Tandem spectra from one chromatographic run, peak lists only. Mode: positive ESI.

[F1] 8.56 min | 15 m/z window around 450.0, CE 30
55.0550 19
57.0706 46
59.0612 50
64.9782 36
67.0549 15
69.0704 22
71.0862 29
75.0267 15
80.9483 64
81.0704 25
82.9454 15
83.0859 19
85.1015 22
89.0601 57
90.9771 41
91.0575 31
93.0370 33
93.0702 13
95.0859 32
97.1016 16
109.1013 25
123.1169 22
133.0858 22
149.0230 59
165.0911 21
167.0555 15
201.0541 13
219.8760 14
239.1478 43
382.8063 13
428.1337 100
429.1370 32
435.3675 13
443.3342 49
445.1589 86
446.1636 20

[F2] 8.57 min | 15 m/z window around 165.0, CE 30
51.9407 20
67.9355 16
72.0450 15
72.9377 15
81.0703 20
89.0713 21
90.9482 25
93.0371 12
93.0703 13
95.0494 11
96.9380 13
104.9636 26
107.0857 17
108.9584 11
109.0649 31
109.1014 10
114.9483 13
116.9663 15
119.9510 20
122.9739 29
123.0804 20
130.9815 13
132.9586 53
134.0724 18
137.0595 11
146.9745 12
150.9686 12
153.0910 12
157.0177 33
158.0168 29
158.1537 16
159.0129 14
163.0388 25
163.1115 100
163.9769 15
164.1156 11

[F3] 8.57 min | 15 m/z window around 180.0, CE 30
51.9407 24
67.9355 12
73.0290 11
80.9456 9
81.0704 11
83.9303 9
95.0859 14
96.9380 7
102.9484 17
105.0337 8
107.0857 8
109.0650 8
109.1015 8
114.9483 8
116.9663 41
119.9510 20
121.1012 9
123.0805 20
130.9817 32
131.9529 8
132.1018 10
132.9587 29
144.9595 9
144.9973 16
149.0232 13
156.9978 10
159.0130 100
160.0132 12
161.0091 13
163.9769 25
172.9930 9
173.0782 10
177.9562 19
178.1073 11
179.1066 11
180.1007 8

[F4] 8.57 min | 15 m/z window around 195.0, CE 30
55.0550 15
57.0707 24
67.0549 10
69.0705 40
74.0970 47
81.0704 20
83.0860 16
89.0602 20
93.0371 13
93.0702 17
95.0497 15
95.0859 26
100.0761 16
107.0858 20
109.1015 18
111.1170 21
119.0858 12
121.1012 17
123.0804 13
132.1020 12
132.9590 11
133.1008 11
135.0444 11
135.1167 13
137.0959 18
139.1115 30
156.9983 50
167.0707 13
172.9931 23
187.0087 100
191.0855 11
191.1417 13
193.1213 12
194.1172 15
195.1012 11
195.1741 26

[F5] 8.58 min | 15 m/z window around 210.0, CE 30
57.0706 8
69.0706 4
80.9484 14
81.0704 5
83.0860 4
95.0494 7
95.0859 6
107.0856 4
141.0003 8
149.0234 10
156.9984 4
158.0269 6
160.9166 27
163.9770 4
171.0137 23
174.9322 11
175.9038 10
177.9564 5
186.9687 35
187.0081 11
188.9478 14
191.9718 4
201.0243 42
202.0243 5
202.9635 100
209.1166 7
209.1532 8

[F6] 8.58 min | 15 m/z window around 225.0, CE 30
51.9407 12
53.0394 13
55.0550 10
57.0707 30
67.0549 10
69.0705 20
71.0862 10
79.0548 13
81.0705 27
83.0859 17
90.9771 100
93.0372 13
93.0703 18
95.0496 34
95.0859 27
97.0652 13
97.1014 10
107.0860 16
109.0652 11
109.1014 18
121.0650 11
121.1013 14
123.0807 17
141.0004 26
165.0545 12
171.0138 29
185.0296 66
187.0088 21
201.0243 31
215.0399 82
217.0194 19
219.0458 19
223.0757 29
224.1279 24
225.0427 21
225.1106 9

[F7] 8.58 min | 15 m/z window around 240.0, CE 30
51.9407 9
55.0550 7
57.0706 30
67.0549 9
69.0705 10
71.0862 10
73.0474 6
81.0704 14
83.0860 9
89.0603 8
91.0582 15
93.0369 8
93.0702 6
95.0858 15
97.1016 6
107.0531 8
107.0860 7
109.1013 11
121.1012 8
123.0805 7
123.1165 6
135.0804 5
171.0135 8
201.0244 17
208.8834 7
209.1172 7
218.8679 12
223.0634 25
224.0646 6
226.8933 22
231.0349 17
235.1691 11
237.0790 100
237.1463 12
238.0798 21
239.0734 10

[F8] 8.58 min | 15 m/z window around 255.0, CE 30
51.9407 32
55.0549 23
57.0706 63
67.0549 22
69.0706 43
71.0862 27
80.9485 25
81.0703 37
83.0861 29
85.0653 18
88.0761 17
90.9769 24
93.0370 24
93.0701 15
95.0859 54
97.0649 15
97.1017 18
98.9844 31
107.0857 18
109.1014 36
121.1016 21
123.0805 16
123.1167 17
149.0232 15
185.0298 17
209.1165 25
215.0401 30
218.8679 44
220.8846 16
245.0507 30
249.1844 100
250.1876 17
251.0466 15
251.1250 22
253.1403 19
254.2472 18

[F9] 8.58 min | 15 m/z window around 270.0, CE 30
51.9407 43
55.0550 18
57.0706 79
67.0548 23
67.9355 26
69.0705 37
70.0658 25
71.0861 50
72.9376 19
81.0703 38
83.0860 31
85.1017 22
88.0761 47
90.9769 14
93.0371 18
93.0701 17
95.0859 53
97.1016 24
102.0915 12
106.0864 24
107.0856 14
109.1013 36
121.1014 18
123.0805 14
123.1169 18
149.1323 13
203.8806 12
208.8837 16
218.8683 100
219.8742 36
220.8842 68
221.8848 13
236.8785 32
256.2629 17
265.1793 14
270.3147 12

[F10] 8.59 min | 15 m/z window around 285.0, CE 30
51.9407 7
55.0550 5
57.0706 12
67.0548 4
69.0705 7
71.0862 6
81.0704 6
83.0861 6
95.0859 8
97.1015 4
102.9484 9
109.1014 6
149.0233 7
208.8833 7
218.8684 16
219.8716 4
220.8840 17
221.8842 4
236.8782 5
281.2948 36
282.2780 100
283.2850 19
284.2927 13

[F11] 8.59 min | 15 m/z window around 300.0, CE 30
57.0707 16
71.0862 9
80.0500 100
81.0532 5

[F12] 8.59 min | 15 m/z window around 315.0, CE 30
55.0550 5
57.0706 16
59.0319 10
61.0111 12
67.0549 5
69.0705 9
71.0862 11
73.0474 13
75.0266 24
77.0423 67
79.0215 25
81.0704 6
83.0860 10
85.1016 6
86.0969 7
91.0578 81
93.0370 100
94.0359 5
95.0163 8
95.0859 5
97.1015 13
105.0733 29
111.1170 8
119.0889 11
133.1042 6
147.1199 5
161.1355 4
209.1169 6
237.1120 4
309.2030 5
313.2732 15

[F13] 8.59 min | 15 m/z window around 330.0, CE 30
57.0706 5
71.0862 5
75.0266 39
77.0423 5
91.0578 5
93.0370 100
95.0608 24
95.0859 5
121.0397 12
164.0818 5
218.8686 4
310.3108 4
325.2921 39
326.2948 9
327.0772 11
328.3393 22
330.3358 6

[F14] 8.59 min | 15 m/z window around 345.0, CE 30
55.0550 5
57.0706 11
59.0319 59
61.0111 43
62.9904 5
67.0548 5
69.0705 11
71.0862 11
73.0474 43
75.0266 75
77.0058 7
77.0423 99
78.0418 5
79.0215 23
79.0391 4
83.0860 11
85.1018 6
91.0578 91
93.0370 100
94.0358 5
95.0164 5
97.1015 14
105.0732 33
111.1170 10
119.0888 12
133.1043 8
145.1041 8
147.1197 6
161.1355 4
329.3229 94
330.3260 26
331.3246 6
343.3386 12

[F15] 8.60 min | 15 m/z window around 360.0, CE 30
55.0549 9
57.0707 35
64.9780 7
67.0551 11
69.0706 15
71.0862 19
75.0268 19
80.9484 18
81.0704 21
82.9452 5
83.0861 11
85.1016 14
90.9771 21
91.0581 5
93.0370 94
95.0859 30
97.1017 15
107.0525 25
107.0857 5
109.0315 6
109.1015 17
121.1010 6
123.1166 8
158.9638 9
226.9508 11
266.9817 7
267.2676 9
323.2764 22
324.2788 8
341.3046 25
342.3066 7
345.3176 14
353.2656 100
354.2687 31
355.2689 11
358.3670 15

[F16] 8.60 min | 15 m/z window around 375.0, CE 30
55.0549 10
57.0707 16
59.0320 16
61.0111 19
64.9780 8
67.0547 9
69.0706 23
71.0861 19
73.0475 16
75.0266 39
77.0423 71
79.0216 20
80.9484 19
81.0702 11
83.0859 13
85.1015 10
89.0600 10
90.9769 13
91.0579 83
93.0371 100
95.0161 9
95.0855 13
97.1014 10
105.0736 21
109.1015 16
119.0879 7
121.1014 7
123.1165 8
195.1227 11
329.3232 42
330.3263 7
343.3379 39
344.3403 10
357.3544 35
368.3330 11
371.3711 9

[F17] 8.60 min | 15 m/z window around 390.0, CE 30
55.0550 10
57.0707 20
64.9780 10
67.0550 5
69.0705 16
71.0862 23
75.0268 5
77.0423 4
80.9485 18
81.0705 11
82.9454 7
83.0859 9
89.0602 13
90.9772 10
93.0372 11
93.0702 5
95.0857 15
97.0653 5
97.1012 6
107.0524 7
107.0857 4
109.1014 11
111.1171 7
121.1014 5
133.0855 8
149.0233 100
150.0270 13
167.0338 17
167.0552 6
195.1218 11
197.2013 27
198.1857 6
198.2051 4
377.3525 13
385.2933 7
389.3273 8

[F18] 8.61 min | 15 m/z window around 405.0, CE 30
55.0551 14
57.0706 33
58.0659 24
64.9781 27
69.0705 39
71.0860 19
72.0814 21
75.0266 20
80.9483 70
81.0704 28
82.9454 17
83.0860 27
85.1018 13
89.0602 23
90.9771 27
91.0578 17
91.7551 17
93.0370 30
95.0861 29
97.0650 13
97.1016 13
100.0760 18
100.1125 100
101.0598 14
107.0525 58
109.1013 38
123.1169 13
143.1178 34
147.0653 24
171.1489 54
195.1232 16
399.3053 20
399.3499 79
400.3045 14
400.3519 36
404.1533 45

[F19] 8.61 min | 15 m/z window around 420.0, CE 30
55.0550 10
57.0706 54
59.0610 11
64.9781 16
69.0705 17
71.0861 96
75.0266 13
80.9483 35
81.0703 16
82.9454 12
85.1017 46
89.0602 24
90.9769 24
93.0370 36
95.0859 18
107.0526 40
109.1013 15
119.0856 100
120.0892 10
127.1482 11
133.0856 11
149.0232 100
150.0269 10
167.0545 9
171.0139 13
171.1380 10
185.0292 14
216.9225 10
237.0790 35
239.1486 25
253.0429 13
293.1745 10
365.1667 10
413.2659 35
414.2677 9
417.3446 16

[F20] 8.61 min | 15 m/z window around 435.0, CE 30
51.9408 19
55.0550 16
57.0706 36
59.0611 26
64.9781 37
69.0705 42
71.0863 32
80.9483 68
81.0704 26
82.9453 21
83.0860 35
85.1017 15
89.0602 100
90.9771 86
91.0581 14
93.0368 30
95.0861 44
97.1017 22
107.0525 16
109.1014 31
111.0809 15
119.0854 19
123.1174 24
133.0859 56
158.9642 23
185.0295 31
199.0459 26
226.9515 69
237.0796 42
238.0793 15
239.1477 68
313.2746 16
410.3819 24
421.3537 17
428.3819 17
429.3175 39

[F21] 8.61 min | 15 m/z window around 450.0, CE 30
55.0551 13
57.0706 31
59.0612 36
64.9780 26
67.0548 12
69.0705 27
71.0860 12
74.0971 15
80.9483 51
81.0704 23
82.9453 19
83.0861 22
85.1018 16
89.0601 59
90.9771 30
91.0577 21
93.0368 20
95.0860 22
97.0650 11
97.1016 13
98.0601 16
107.0859 15
109.1013 23
123.1167 10
133.0861 19
149.0230 38
165.0908 13
185.0296 19
239.1499 34
359.0289 10
422.8047 13
428.1330 100
429.1367 36
443.3346 49
445.1597 71
446.1617 24

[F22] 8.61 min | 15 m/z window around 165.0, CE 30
51.9407 22
67.9355 15
72.0450 20
72.9377 18
81.0704 18
89.0714 24
90.9481 26
93.0370 12
93.0702 13
95.0859 12
96.9379 15
102.9483 12
104.9636 30
107.0857 19
109.0650 31
114.9483 15
116.9663 18
119.9510 24
122.9739 28
123.0805 25
130.9816 18
132.9586 57
134.0725 19
137.0594 13
146.9744 13
150.9687 14
153.0909 14
157.0177 35
158.0168 32
158.1536 22
159.0128 17
163.0389 25
163.1115 100
163.9769 16
164.1152 12
165.0908 11

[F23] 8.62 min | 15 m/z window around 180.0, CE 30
51.9407 21
67.9355 10
73.0290 10
80.9454 8
81.0704 10
83.9303 8
88.0219 9
93.0702 8
95.0858 12
102.9483 16
105.0337 11
109.1015 7
114.9483 10
116.9663 35
119.9510 20
121.1013 11
123.0805 18
130.9817 30
132.1017 9
132.9586 31
137.0962 8
144.9598 8
144.9973 18
149.0232 13
150.9507 8
156.9974 10
159.0129 100
160.0134 14
161.0090 13
163.9769 24
171.0139 7
172.9930 12
173.0784 9
177.9561 18
178.1081 11
179.1063 10

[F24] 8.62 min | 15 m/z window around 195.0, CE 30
55.0550 17
57.0706 24
67.0549 13
69.0705 38
74.0970 48
81.0703 21
83.0860 16
89.0601 21
93.0370 11
93.0703 16
95.0495 15
95.0859 28
97.0652 13
100.0760 14
105.0701 10
107.0858 16
109.0650 12
109.1012 18
111.0806 11
111.1171 18
119.0856 14
121.1012 20
123.0805 15
132.1019 16
132.9585 10
135.1165 11
137.0958 17
139.1115 26
156.9982 52
163.9770 11
167.0693 11
172.9932 17
187.0086 100
191.1419 12
194.1171 16
195.1737 19

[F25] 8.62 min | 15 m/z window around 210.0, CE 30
57.0706 7
80.9483 10
81.0704 6
95.0495 5
95.0858 6
109.1014 4
124.8956 4
141.0003 10
149.0231 11
156.9982 4
158.0269 6
160.9165 27
163.9771 4
171.0137 24
174.9323 9
175.9037 8
177.9561 5
186.9686 35
187.0082 11
188.9478 13
201.0242 38
202.0246 5
202.9635 100
209.1163 6
209.1531 6

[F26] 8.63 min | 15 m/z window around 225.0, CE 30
51.9408 10
53.0393 11
55.0549 10
57.0707 20
67.0549 9
69.0705 18
79.0548 9
81.0704 22
83.0859 11
90.9771 100
93.0371 15
93.0704 17
95.0495 28
95.0859 22
97.0650 11
107.0859 12
109.0650 9
109.1015 17
121.1011 11
123.0804 14
123.1168 11
135.1168 9
141.0002 20
165.0551 10
171.0140 19
185.0295 51
187.0092 21
201.0242 29
215.0400 75
216.0407 9
217.0197 12
219.0462 17
219.1739 11
223.0752 36
224.1275 20
225.0423 14

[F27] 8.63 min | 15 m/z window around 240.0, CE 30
51.9407 11
55.0550 8
57.0706 25
58.0659 7
67.0549 9
69.0705 13
71.0861 8
73.0475 7
81.0704 14
83.0860 10
89.0602 8
91.0581 19
93.0370 9
93.0703 6
95.0858 14
107.0528 9
107.0856 7
109.1014 10
119.0855 6
121.1013 8
123.0804 7
135.1167 6
171.0140 7
201.0244 21
208.8823 9
209.1167 7
218.8684 12
220.8842 8
223.0633 27
226.8933 22
231.0345 19
235.1690 14
237.0790 100
237.1473 13
238.0799 24
239.0732 12

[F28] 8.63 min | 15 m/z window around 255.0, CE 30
51.9407 37
55.0550 23
57.0707 73
67.0549 26
67.9357 21
69.0706 43
71.0861 32
80.9484 27
81.0704 48
83.0861 31
88.0760 17
90.9771 27
93.0370 26
93.0702 19
95.0860 51
97.0650 23
97.1017 23
98.9845 39
107.0858 24
109.1014 46
121.1012 28
123.0807 26
123.1165 20
149.0235 21
185.0294 28
209.1168 38
215.0400 31
218.8682 53
220.8831 21
233.1533 19
245.0500 40
249.1842 100
250.1883 24
251.1262 27
253.1411 21
254.2471 49

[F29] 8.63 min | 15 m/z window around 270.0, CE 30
51.9407 45
55.0549 19
57.0706 73
67.0549 19
67.9355 21
69.0705 37
70.0658 22
71.0862 45
72.9378 15
80.9483 11
81.0704 33
83.0860 24
85.1017 18
88.0762 46
90.9772 15
93.0369 14
93.0701 12
95.0858 46
97.0651 13
97.1015 21
102.0915 13
102.9483 10
106.0865 28
107.0856 15
109.1015 29
121.1014 18
123.1169 16
203.8812 12
208.8831 15
218.8681 100
219.8734 30
220.8844 57
221.8849 13
236.8784 25
256.2632 16
265.1786 12

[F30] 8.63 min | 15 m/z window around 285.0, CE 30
51.9407 4
57.0706 10
69.0706 5
71.0861 4
81.0703 5
95.0858 5
102.9484 5
218.8684 9
220.8840 11
281.2946 37
282.2780 100
283.2834 18
284.2925 8

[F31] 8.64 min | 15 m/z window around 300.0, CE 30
57.0706 18
71.0861 8
80.0500 100
81.0534 6

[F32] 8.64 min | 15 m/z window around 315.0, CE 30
55.0550 4
57.0706 16
59.0319 15
61.0111 17
67.0548 5
69.0705 11
71.0862 11
73.0474 14
75.0266 25
77.0423 71
79.0215 25
81.0703 5
83.0860 11
85.1017 6
86.0969 7
91.0578 81
92.0565 4
93.0370 100
94.0358 5
95.0162 8
95.0859 5
97.1015 12
105.0733 25
109.1014 4
111.1171 7
119.0888 9
133.1042 5
145.1040 4
147.1199 4
209.1168 6
237.1118 6
309.2029 5
310.3091 4
313.2733 13

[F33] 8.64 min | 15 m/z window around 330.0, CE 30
57.0706 5
71.0862 4
75.0267 38
77.0424 8
81.0703 5
83.0860 5
91.0580 8
93.0370 100
94.0365 4
95.0338 4
95.0607 21
95.0858 4
97.1015 4
98.9844 4
121.0396 9
164.0817 4
218.8681 5
325.2919 40
326.2945 11
327.0783 7
328.3393 19
329.3257 4
330.3348 5

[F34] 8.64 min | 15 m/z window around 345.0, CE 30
59.0320 10
61.0111 10
71.0861 6
73.0474 11
75.0266 20
77.0423 27
79.0216 7
83.0860 4
91.0578 37
93.0370 49
97.1014 7
105.0733 17
119.0887 6
133.1042 5
145.1042 6
329.3230 100
330.3257 28
331.3235 7
343.3389 13
344.3418 4

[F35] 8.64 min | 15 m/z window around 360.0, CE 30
55.0550 10
57.0706 31
64.9780 8
67.0551 11
69.0705 15
71.0862 19
75.0267 18
80.9484 17
81.0703 19
82.9452 4
83.0860 13
85.1015 9
90.9770 13
93.0370 88
95.0160 5
95.0859 24
97.1014 11
107.0526 22
107.0857 5
109.1014 20
111.1167 4
123.1164 8
137.1320 6
158.9636 7
226.9511 9
266.9820 6
267.2681 12
323.2758 25
324.2764 6
341.3048 19
342.3077 5
345.3177 6
353.2655 100
354.2698 31
355.2726 7
358.3681 14

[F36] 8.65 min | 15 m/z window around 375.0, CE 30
55.0548 11
57.0707 21
61.0110 11
67.0547 11
69.0706 16
71.0862 17
73.0474 12
75.0267 28
77.0422 48
79.0214 14
80.9483 22
81.0701 15
82.9451 9
83.0861 15
85.1014 10
89.0601 11
90.9769 11
91.0578 71
93.0370 100
95.0159 10
95.0861 15
97.1015 15
105.0732 26
107.0857 8
109.1011 11
111.1167 9
119.0880 9
123.1165 8
195.1223 13
329.3228 45
330.3255 10
343.3392 31
344.3408 10
357.3540 38
358.3564 13
368.3333 9

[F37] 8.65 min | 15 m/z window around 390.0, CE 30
55.0549 6
57.0706 21
64.9780 7
67.0549 7
69.0706 16
71.0862 23
80.9482 17
81.0703 11
82.9455 6
83.0860 9
85.1019 4
89.0602 13
90.9771 10
93.0370 12
95.0860 12
97.1015 7
107.0523 11
109.1014 13
111.1168 6
121.1012 6
123.1168 7
133.0856 5
149.0232 100
150.0266 7
167.0338 15
167.0554 6
195.1224 15
197.2006 25
198.1853 7
377.3540 15
378.3561 5
385.2916 5
385.3351 4
389.3282 7

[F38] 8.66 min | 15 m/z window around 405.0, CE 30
57.0706 30
58.0659 23
64.9780 22
69.0705 34
70.0656 15
71.0862 24
72.0814 19
80.9484 53
81.0705 38
82.9454 17
83.0860 22
86.0969 16
89.0603 36
90.9771 16
93.0372 44
95.0860 29
97.1014 25
98.0840 15
100.0759 20
100.1123 100
107.0526 61
107.0860 17
109.1014 21
121.1012 15
123.0419 16
123.1167 15
133.0863 14
143.1176 39
147.0655 32
171.1493 45
195.1228 29
219.8759 14
399.3054 30
399.3482 95
400.3495 29
404.1544 82

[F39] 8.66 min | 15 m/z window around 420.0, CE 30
51.9408 8
57.0706 51
59.0610 7
64.9782 12
67.0549 8
69.0707 17
71.0862 88
75.0267 9
80.9483 29
81.0704 9
82.9454 9
83.0860 8
85.1017 50
89.0602 21
90.9772 13
93.0371 21
95.0861 17
97.0652 7
107.0526 26
107.0860 7
109.1014 15
119.0855 100
120.0891 9
127.1482 14
133.0857 10
149.0233 68
171.0145 9
171.1379 7
185.0296 11
237.0791 35
239.1487 21
365.1660 8
413.2665 31
413.3199 8
414.2679 10
417.3427 17

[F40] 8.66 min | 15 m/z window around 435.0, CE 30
51.9407 17
57.0706 48
59.0610 27
64.9781 35
67.0549 30
69.0706 38
71.0862 38
80.9484 81
81.0704 44
82.9454 40
83.0859 29
85.1016 27
89.0602 100
90.9770 90
93.0371 27
95.0858 38
98.9843 17
107.0525 36
107.0858 17
109.1013 44
121.1011 18
123.0414 18
123.1171 19
133.0860 59
158.9639 31
171.0139 17
183.0502 18
185.0298 29
192.9802 21
226.9515 66
237.0786 55
239.1483 99
421.3537 16
428.3834 21
429.3178 61
429.3744 19

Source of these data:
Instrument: Thermo Q Exactive Orbitrap
Run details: run type: standard; material: small molecule standard mixes; method: positive ion mode, C18 reversed phase; pulldowngroup: standards; chromatography: Reversed phase; Thermo Hypersil GOLD aQ C18 (100 x 2.1mm,1.9um); sample source: standards (STD)
Title: The native small molecule interaction landscape of transcription factors and essential enzymes in E. coli
Accession: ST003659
